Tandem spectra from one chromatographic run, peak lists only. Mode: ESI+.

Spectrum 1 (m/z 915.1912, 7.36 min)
(117.092 2);
(205.074 1);
(360.026 1);
(415.039 1);
(417.035 1);
(418.034 1);
(419.993 1);
(420.991 1);
(489.055 1);
(491.052 1);
(492.054 1);
(506.084 1);
(507.082 1);
(915.191 100)

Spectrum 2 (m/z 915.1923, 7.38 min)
(117.092 1);
(175.133 2);
(223.068 1);
(233.181 1);
(299.060 1);
(359.046 1);
(418.995 1);
(420.993 1);
(489.056 1);
(491.054 2);
(492.065 1);
(506.088 1);
(525.355 1);
(915.192 100)

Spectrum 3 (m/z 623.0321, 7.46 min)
(331.956 7);
(335.220 33);
(351.961 7);
(385.201 8);
(393.970 18);
(413.977 12);
(415.974 10);
(455.988 17);
(475.993 18);
(477.989 29);
(540.005 82);
(541.007 9);
(558.016 28);
(623.032 100)

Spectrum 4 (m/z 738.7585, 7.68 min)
(115.076 4);
(117.091 9);
(157.124 4);
(175.133 9);
(233.173 4);
(409.266 4);
(438.291 6);
(438.793 5);
(447.294 4);
(467.312 6);
(525.351 5);
(583.396 7);
(699.477 4);
(738.757 100)

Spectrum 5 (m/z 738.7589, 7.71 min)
(117.090 5);
(175.133 6);
(186.123 6);
(438.290 8);
(467.306 5);
(496.331 6);
(525.352 6);
(554.369 4);
(583.395 7);
(583.901 4);
(612.915 4);
(641.433 4);
(670.963 4);
(738.758 100)

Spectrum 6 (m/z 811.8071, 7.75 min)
(99.081 9);
(108.086 8);
(115.075 11);
(117.090 17);
(157.123 10);
(175.132 16);
(186.125 11);
(215.149 10);
(233.176 16);
(467.304 8);
(554.367 9);
(583.391 10);
(750.473 12);
(811.805 100)

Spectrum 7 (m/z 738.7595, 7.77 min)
(115.076 5);
(117.091 7);
(175.135 5);
(233.178 4);
(409.268 6);
(435.286 7);
(438.289 5);
(467.313 6);
(525.353 5);
(554.378 7);
(641.433 5);
(642.441 4);
(699.477 4);
(738.759 100)

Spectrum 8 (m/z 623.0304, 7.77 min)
(289.943 6);
(331.952 4);
(351.957 5);
(393.972 16);
(413.975 8);
(415.973 10);
(455.987 13);
(457.984 4);
(475.995 13);
(477.990 23);
(540.005 74);
(541.005 6);
(558.015 22);
(623.031 100)

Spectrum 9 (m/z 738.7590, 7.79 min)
(117.091 6);
(175.134 6);
(186.124 6);
(233.174 5);
(380.245 6);
(409.265 4);
(467.313 5);
(496.329 5);
(525.353 7);
(554.369 6);
(583.392 5);
(612.418 6);
(670.460 5);
(738.757 100)

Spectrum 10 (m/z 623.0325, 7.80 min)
(331.953 9);
(351.960 6);
(393.973 11);
(413.975 10);
(415.970 8);
(455.987 15);
(457.985 7);
(475.993 14);
(477.989 28);
(540.005 83);
(541.010 11);
(558.014 26);
(620.439 7);
(623.033 100)

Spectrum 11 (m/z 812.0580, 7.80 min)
(99.081 9);
(108.087 9);
(115.075 8);
(117.091 13);
(166.128 7);
(175.134 8);
(186.125 8);
(431.277 6);
(467.307 6);
(496.332 9);
(525.357 7);
(670.959 6);
(699.982 5);
(812.056 100)

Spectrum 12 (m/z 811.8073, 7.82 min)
(117.091 10);
(137.105 8);
(157.123 8);
(175.132 12);
(186.124 9);
(215.147 8);
(233.175 12);
(355.071 9);
(467.311 8);
(583.401 9);
(641.432 9);
(684.461 8);
(750.461 9);
(811.806 100)

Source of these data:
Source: Escherichia coli
Instrument: impact HD
Preparation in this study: Dried culture extracted with methanol-water (4:1); UltiMate 3000 UPLC, Kinetex C18 1.7 um 50x2.1 mm column, Bruker maXis Impact Q-TOF, ESI positive mode.
Genotype: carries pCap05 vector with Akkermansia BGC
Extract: methanol-water (4:1)
Strain: BL21
Study: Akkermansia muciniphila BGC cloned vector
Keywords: Gut microbiome, Akkermansia muciniphila
MassIVE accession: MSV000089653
